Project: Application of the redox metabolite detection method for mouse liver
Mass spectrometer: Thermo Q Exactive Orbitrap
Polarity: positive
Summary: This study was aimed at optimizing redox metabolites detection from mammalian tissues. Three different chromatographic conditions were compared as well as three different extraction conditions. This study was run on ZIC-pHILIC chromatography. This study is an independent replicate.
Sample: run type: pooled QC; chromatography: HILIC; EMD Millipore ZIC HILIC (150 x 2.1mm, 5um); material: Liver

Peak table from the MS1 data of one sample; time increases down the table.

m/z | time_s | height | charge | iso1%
119.085 | 437 | 1.1e5 | - | -
208.045 | 437 | 3.8e4 | - | -
218.139 | 437 | 3.7e4 | - | -
117.139 | 437 | 3.7e4 | - | -
270.315 | 437 | 2.6e4 | - | -
806.568 | 437 | 2.5e4 | - | -
251.070 | 437 | 2.3e4 | - | -
212.165 | 437 | 2.1e4 | - | -
230.027 | 438 | 4.5e4 | - | -
150.998 | 438 | 4.0e4 | - | -
159.065 | 438 | 4.0e4 | - | -
190.035 | 438 | 3.5e4 | - | -
885.133 | 438 | 3.0e4 | - | -
236.113 | 438 | 2.8e4 | - | -
241.117 | 438 | 2.8e4 | - | -
522.384 | 438 | 2.3e4 | - | -
329.159 | 438 | 2.2e4 | - | -
539.163 | 438 | 1.9e4 | - | -
225.072 | 440 | 4.6e4 | - | -
192.123 | 440 | 3.5e4 | - | -
136.950 | 440 | 3.5e4 | - | -
445.120 | 440 | 2.4e4 | - | -
223.064 | 440 | 1.8e4 | - | -
182.190 | 441 | 5.2e4 | - | -
257.124 | 441 | 3.5e4 | - | -
242.125 | 443 | 6.9e4 | - | -
160.035 | 443 | 5.1e4 | - | -
115.075 | 443 | 2.8e4 | - | -
535.265 | 443 | 2.7e4 | - | -
117.068 | 443 | 2.6e4 | - | -
223.096 | 443 | 1.8e4 | - | -
133.061 | 444 | 1.3e5 | - | -
115.050 | 444 | 1.2e5 | - | -
588.110 | 444 | 1.0e5 | - | -
115.123 | 444 | 9.7e4 | - | -
262.091 | 444 | 7.0e4 | - | -
556.081 | 444 | 6.2e4 | - | -
250.051 | 444 | 6.2e4 | - | -
90.091 | 444 | 4.7e4 | - | -
177.055 | 444 | 3.8e4 | - | -
264.107 | 444 | 3.6e4 | - | -
752.513 | 444 | 3.5e4 | - | -
173.119 | 444 | 2.9e4 | - | -
305.303 | 444 | 2.9e4 | - | -
211.180 | 444 | 2.8e4 | - | -
610.091 | 444 | 2.7e4 | - | -
191.128 | 444 | 2.7e4 | - | -
494.352 | 444 | 2.4e4 | - | -
229.199 | 444 | 2.3e4 | - | -
600.467 | 444 | 2.3e4 | - | -
182.009 | 444 | 2.2e4 | - | -
253.103 | 444 | 2.0e4 | - | -
103.956 | 444 | 1.9e4 | - | -
330.140 | 446 | 1.2e5 | - | -
155.043 | 446 | 6.9e4 | - | -
90.055 | 446 | 4.4e4 | - | -
116.075 | 446 | 3.7e4 | - | -
509.324 | 446 | 3.3e4 | - | -
181.122 | 446 | 2.9e4 | - | -
358.201 | 446 | 2.4e4 | - | -
158.190 | 446 | 2.3e4 | - | -
178.131 | 446 | 2.1e4 | - | -
79.021 | 446 | 2.0e4 | - | -
496.420 | 446 | 1.9e4 | - | -
291.105 | 447 | 5.6e4 | - | -
200.027 | 447 | 3.6e4 | - | -
601.522 | 447 | 2.7e4 | - | -
161.100 | 447 | 2.2e4 | - | -
91.054 | 447 | 2.0e4 | - | -
125.107 | 447 | 2.0e4 | - | -
329.046 | 449 | 5.9e4 | - | -
248.027 | 449 | 4.6e4 | - | -
201.087 | 449 | 3.5e4 | - | -
413.266 | 449 | 2.8e4 | - | -
183.138 | 449 | 2.5e4 | - | -
145.100 | 449 | 2.4e4 | - | -
230.175 | 449 | 2.4e4 | - | -
144.175 | 449 | 2.1e4 | - | -
123.044 | 450 | 1.1e5 | - | -
226.045 | 450 | 9.1e4 | - | -
147.044 | 450 | 6.5e4 | - | -
323.038 | 450 | 6.0e4 | - | -
174.085 | 450 | 3.4e4 | - | -
152.071 | 450 | 3.2e4 | - | -
127.112 | 450 | 2.4e4 | - | -
169.086 | 450 | 2.1e4 | - | -
189.123 | 452 | 8.5e4 | - | -
119.049 | 452 | 6.7e4 | - | -
210.089 | 452 | 4.3e4 | - | -
186.944 | 452 | 3.2e4 | - | -
171.096 | 452 | 3.2e4 | - | -
193.159 | 452 | 3.1e4 | - | -
251.988 | 452 | 3.1e4 | - | -
557.246 | 452 | 2.9e4 | - | -
665.465 | 452 | 2.9e4 | - | -
306.300 | 452 | 2.7e4 | - | -
215.103 | 452 | 2.2e4 | - | -
202.922 | 453 | 6.6e4 | - | -
197.975 | 453 | 5.1e4 | - | -
154.086 | 453 | 2.8e4 | - | -
195.088 | 453 | 2.8e4 | - | -
139.075 | 453 | 2.7e4 | - | -
452.394 | 453 | 2.6e4 | - | -
96.957 | 453 | 2.4e4 | - | -
203.956 | 453 | 2.3e4 | - | -
141.066 | 453 | 2.3e4 | - | -
137.096 | 453 | 2.3e4 | - | -
126.091 | 453 | 2.2e4 | - | -
457.158 | 453 | 2.0e4 | - | -
218.113 | 455 | 1.0e5 | - | -
136.950 | 455 | 3.4e4 | - | -
162.929 | 455 | 3.3e4 | - | -
168.138 | 455 | 2.8e4 | - | -
876.799 | 455 | 2.2e4 | - | -
153.127 | 455 | 2.1e4 | - | -
174.040 | 455 | 1.9e4 | - | -
440.138 | 456 | 2.7e4 | - | -
279.180 | 456 | 2.0e4 | - | -
362.211 | 458 | 3.8e4 | - | -
220.133 | 458 | 3.4e4 | - | -
166.086 | 458 | 3.1e4 | - | -
251.070 | 458 | 2.5e4 | - | -
425.287 | 458 | 2.3e4 | - | -
205.137 | 458 | 2.3e4 | - | -
284.294 | 458 | 1.7e4 | - | -
782.567 | 460 | 4.0e4 | - | -
118.123 | 460 | 3.0e4 | - | -
752.514 | 460 | 2.9e4 | - | -
284.331 | 460 | 2.5e4 | - | -
759.220 | 460 | 2.4e4 | - | -
489.360 | 460 | 2.2e4 | - | -
125.038 | 460 | 2.2e4 | - | -
276.144 | 461 | 8.2e4 | - | -
222.113 | 461 | 3.2e4 | - | -
218.988 | 461 | 2.7e4 | - | -
256.175 | 461 | 2.5e4 | - | -
273.253 | 461 | 2.4e4 | - | -
600.467 | 461 | 2.2e4 | - | -
444.404 | 461 | 2.0e4 | - | -
234.981 | 463 | 6.2e4 | - | -
170.964 | 463 | 4.7e4 | - | -
185.154 | 463 | 2.5e4 | - | -
222.098 | 463 | 2.5e4 | - | -
195.138 | 463 | 2.3e4 | - | -
142.086 | 463 | 2.3e4 | - | -
221.138 | 463 | 2.2e4 | - | -
277.237 | 463 | 2.0e4 | - | -
122.081 | 464 | 8.1e4 | - | -
189.087 | 464 | 3.1e4 | - | -
185.092 | 464 | 2.3e4 | - | -
288.253 | 464 | 2.1e4 | - | -
148.982 | 466 | 2.6e4 | - | -
223.063 | 466 | 2.5e4 | - | -
140.107 | 466 | 2.2e4 | - | -
187.133 | 466 | 2.0e4 | - | -
212.999 | 467 | 6.7e4 | - | -
80.948 | 467 | 6.1e4 | - | -
140.959 | 467 | 3.1e4 | - | -
354.125 | 467 | 3.0e4 | - | -
399.013 | 467 | 2.9e4 | - | -
169.170 | 467 | 2.7e4 | - | -
178.131 | 467 | 2.5e4 | - | -
242.284 | 467 | 2.3e4 | - | -
223.096 | 467 | 2.1e4 | - | -
304.138 | 469 | 3.8e4 | - | -
224.977 | 469 | 3.2e4 | - | -
535.264 | 469 | 2.9e4 | - | -
127.075 | 469 | 2.7e4 | - | -
254.026 | 469 | 2.4e4 | - | -
270.958 | 470 | 7.0e4 | - | -
229.154 | 470 | 4.6e4 | - | -
377.031 | 470 | 3.2e4 | - | -
190.144 | 470 | 3.1e4 | - | -
332.005 | 470 | 2.9e4 | - | -
260.074 | 470 | 2.8e4 | - | -
194.175 | 470 | 2.1e4 | - | -
395.016 | 470 | 2.1e4 | - | -
371.113 | 472 | 9.3e4 | - | -
332.145 | 472 | 4.4e4 | - | -
173.092 | 472 | 3.9e4 | - | -
277.179 | 472 | 3.0e4 | - | -
203.066 | 472 | 2.5e4 | - | -
200.201 | 472 | 2.3e4 | - | -
146.092 | 472 | 1.9e4 | - | -
243.108 | 473 | 8.6e4 | - | -
162.057 | 473 | 5.5e4 | - | -
266.961 | 473 | 3.2e4 | - | -
405.299 | 473 | 2.6e4 | - | -
249.108 | 473 | 2.4e4 | - | -
177.112 | 473 | 2.1e4 | - | -
183.138 | 473 | 2.0e4 | - | -
317.149 | 473 | 1.9e4 | - | -
162.121 | 475 | 8.7e4 | - | -
89.035 | 475 | 4.2e4 | - | -
116.107 | 475 | 3.1e4 | - | -
197.154 | 475 | 2.5e4 | - | -
126.091 | 475 | 2.3e4 | - | -
220.199 | 475 | 2.3e4 | - | -
96.044 | 475 | 2.0e4 | - | -
307.095 | 476 | 5.5e4 | - | -
162.167 | 476 | 5.2e4 | - | -
367.022 | 476 | 4.0e4 | - | -
244.129 | 476 | 2.6e4 | - | -
82.945 | 476 | 2.1e4 | - | -
163.109 | 478 | 1.1e5 | - | -
832.112 | 478 | 4.2e4 | - | -
172.097 | 478 | 3.5e4 | - | -
226.080 | 478 | 3.2e4 | - | -
300.994 | 478 | 2.7e4 | - | -
364.341 | 478 | 2.2e4 | - | -
137.046 | 479 | 7.8e4 | - | -
198.089 | 479 | 7.6e4 | - | -
332.170 | 479 | 6.0e4 | - | -
321.001 | 479 | 4.9e4 | - | -
185.159 | 479 | 4.3e4 | - | -
162.100 | 479 | 3.5e4 | - | -
288.144 | 479 | 3.4e4 | - | -
158.118 | 479 | 3.2e4 | - | -
477.397 | 479 | 3.1e4 | - | -
408.113 | 479 | 3.0e4 | - | -
212.164 | 479 | 2.9e4 | - | -
452.394 | 479 | 2.8e4 | - | -
211.180 | 479 | 2.7e4 | - | -
354.284 | 479 | 2.5e4 | - | -
384.951 | 479 | 2.2e4 | - | -
191.111 | 479 | 2.0e4 | - | -
183.162 | 481 | 9.5e4 | - | -
197.089 | 481 | 8.3e4 | - | -
238.967 | 481 | 7.4e4 | - | -
320.170 | 481 | 5.3e4 | - | -
596.215 | 481 | 3.7e4 | - | -
216.018 | 481 | 3.6e4 | - | -
296.925 | 481 | 3.5e4 | - | -
190.118 | 481 | 3.5e4 | - | -
396.985 | 481 | 2.9e4 | - | -
203.103 | 481 | 2.9e4 | - | -
684.612 | 481 | 2.3e4 | - | -
173.021 | 481 | 2.2e4 | - | -
167.154 | 481 | 2.1e4 | - | -
124.041 | 481 | 1.8e4 | - | -
339.027 | 482 | 7.7e4 | - | -
284.982 | 482 | 5.3e4 | - | -
196.982 | 482 | 5.2e4 | - | -
211.019 | 482 | 4.7e4 | - | -
429.091 | 482 | 4.5e4 | - | -
333.010 | 482 | 4.1e4 | - | -
79.021 | 482 | 2.8e4 | - | -
240.964 | 482 | 2.6e4 | - | -
257.044 | 482 | 2.2e4 | - | -
164.107 | 482 | 1.7e4 | - | -
362.969 | 484 | 8.9e4 | - | -
752.513 | 484 | 2.5e4 | - | -
221.074 | 484 | 2.0e4 | - | -
269.039 | 485 | 1.3e5 | - | -
302.087 | 485 | 5.6e4 | - | -
320.008 | 485 | 4.8e4 | - | -
323.012 | 485 | 3.2e4 | - | -
686.201 | 485 | 1.9e4 | - | -
291.021 | 487 | 6.4e4 | - | -
274.187 | 487 | 4.9e4 | - | -
162.998 | 487 | 4.6e4 | - | -
234.149 | 487 | 2.3e4 | - | -
161.092 | 487 | 2.3e4 | - | -
436.304 | 487 | 2.1e4 | - | -
539.163 | 487 | 1.9e4 | - | -
235.154 | 487 | 1.9e4 | - | -
131.085 | 487 | 1.7e4 | - | -
131.082 | 488 | 7.8e4 | - | -
334.186 | 488 | 7.3e4 | - | -
565.999 | 488 | 3.9e4 | - | -
157.122 | 488 | 2.5e4 | - | -
168.077 | 488 | 1.8e4 | - | -
98.984 | 490 | 5.1e4 | - | -
141.091 | 490 | 5.1e4 | - | -
202.990 | 490 | 4.3e4 | - | -
132.077 | 490 | 3.1e4 | - | -
127.050 | 490 | 2.5e4 | - | -
154.086 | 491 | 2.5e4 | - | -
260.096 | 491 | 2.4e4 | - | -
189.149 | 491 | 2.4e4 | - | -
151.075 | 491 | 2.2e4 | - | -
142.969 | 491 | 2.0e4 | - | -
338.341 | 491 | 2.0e4 | - | -
203.015 | 493 | 6.4e4 | - | -
618.058 | 493 | 5.6e4 | - | -
180.159 | 493 | 2.7e4 | - | -
174.998 | 493 | 2.6e4 | - | -
417.376 | 493 | 2.3e4 | - | -
157.086 | 493 | 1.7e4 | - | -
204.123 | 494 | 1.2e5 | - | -
236.014 | 494 | 1.0e5 | - | -
87.044 | 494 | 7.9e4 | - | -
759.220 | 494 | 2.6e4 | - | -
210.196 | 494 | 2.5e4 | - | -
640.039 | 494 | 2.3e4 | - | -
782.567 | 494 | 2.1e4 | - | -
111.055 | 494 | 2.0e4 | - | -
242.284 | 494 | 1.9e4 | - | -
317.149 | 494 | 1.7e4 | - | -
304.899 | 494 | 1.7e4 | - | -
96.957 | 496 | 2.6e4 | - | -
141.139 | 496 | 2.6e4 | - | -
122.096 | 496 | 2.4e4 | - | -
239.128 | 496 | 2.1e4 | - | -
200.201 | 496 | 2.0e4 | - | -
270.217 | 497 | 1.7e4 | - | -
141.051 | 499 | 5.0e4 | - | -
168.946 | 499 | 4.3e4 | - | -
136.950 | 499 | 3.5e4 | - | -
854.157 | 499 | 3.4e4 | - | -
244.933 | 499 | 3.3e4 | - | -
186.944 | 499 | 3.1e4 | - | -
180.044 | 499 | 2.9e4 | - | -
137.984 | 499 | 2.1e4 | - | -
268.893 | 499 | 2.0e4 | - | -
221.111 | 500 | 9.6e4 | - | -
202.922 | 500 | 7.3e4 | - | -
162.929 | 500 | 4.0e4 | - | -
250.891 | 500 | 2.1e4 | - | -
262.128 | 502 | 1.0e5 | - | -
137.046 | 502 | 6.8e4 | - | -
178.107 | 502 | 3.0e4 | - | -
322.910 | 502 | 2.6e4 | - | -
196.980 | 502 | 2.6e4 | - | -
354.285 | 502 | 2.5e4 | - | -
141.066 | 502 | 2.3e4 | - | -
236.998 | 502 | 2.2e4 | - | -
160.097 | 502 | 2.1e4 | - | -
74.113 | 502 | 2.1e4 | - | -
126.091 | 502 | 2.1e4 | - | -
229.199 | 502 | 1.7e4 | - | -
123.080 | 503 | 3.1e4 | - | -
220.177 | 503 | 2.3e4 | - | -
535.265 | 503 | 2.0e4 | - | -
100.024 | 503 | 2.0e4 | - | -
79.021 | 503 | 1.7e4 | - | -
234.918 | 505 | 6.4e4 | - | -
344.088 | 505 | 5.5e4 | - | -
400.132 | 505 | 2.5e4 | - | -
236.113 | 505 | 2.4e4 | - | -
366.070 | 505 | 2.0e4 | - | -
230.175 | 505 | 1.8e4 | - | -
378.151 | 506 | 6.6e4 | - | -
155.154 | 506 | 2.4e4 | - | -
154.123 | 506 | 2.0e4 | - | -
277.180 | 506 | 1.8e4 | - | -
139.018 | 508 | 1.2e5 | - | -
90.055 | 508 | 1.0e5 | - | -
165.001 | 508 | 5.1e4 | - | -
202.960 | 508 | 4.6e4 | - | -
220.971 | 508 | 3.0e4 | - | -
225.034 | 508 | 2.8e4 | - | -
186.983 | 508 | 2.5e4 | - | -
364.342 | 508 | 2.1e4 | - | -
235.154 | 508 | 2.0e4 | - | -
142.948 | 508 | 1.8e4 | - | -
125.107 | 508 | 1.8e4 | - | -
326.378 | 508 | 1.8e4 | - | -
214.032 | 509 | 1.1e5 | - | -
180.978 | 509 | 9.1e4 | - | -
406.131 | 509 | 5.6e4 | - | -
174.087 | 509 | 5.6e4 | - | -
222.005 | 509 | 4.5e4 | - | -
148.097 | 509 | 2.6e4 | - | -
204.993 | 509 | 2.2e4 | - | -
241.129 | 511 | 4.1e4 | - | -
170.118 | 511 | 2.4e4 | - | -
123.989 | 511 | 2.0e4 | - | -
263.011 | 512 | 7.1e4 | - | -
291.253 | 512 | 2.2e4 | - | -
156.102 | 512 | 2.1e4 | - | -
489.361 | 512 | 1.8e4 | - | -
96.044 | 512 | 1.6e4 | - | -
141.999 | 514 | 5.7e4 | - | -
310.113 | 514 | 5.6e4 | - | -
332.095 | 514 | 5.0e4 | - | -
549.413 | 514 | 4.7e4 | - | -
185.963 | 514 | 3.8e4 | - | -
164.029 | 514 | 3.6e4 | - | -
499.205 | 514 | 3.2e4 | - | -
234.134 | 514 | 3.2e4 | - | -
147.169 | 514 | 3.1e4 | - | -
173.154 | 514 | 2.9e4 | - | -
202.068 | 515 | 7.3e4 | - | -
316.188 | 515 | 5.1e4 | - | -
176.128 | 515 | 4.6e4 | - | -
459.069 | 515 | 4.5e4 | - | -
457.158 | 515 | 3.2e4 | - | -
453.052 | 515 | 3.1e4 | - | -
298.096 | 515 | 3.0e4 | - | -
109.101 | 515 | 2.8e4 | - | -
189.149 | 515 | 2.7e4 | - | -
381.297 | 515 | 2.5e4 | - | -
194.175 | 515 | 2.4e4 | - | -
131.086 | 515 | 2.2e4 | - | -
493.350 | 517 | 1.2e5 | 1 | 32
521.381 | 517 | 1.1e5 | 1 | 37
263.073 | 517 | 8.7e4 | - | -
129.139 | 517 | 5.8e4 | - | -
186.160 | 517 | 5.2e4 | - | -
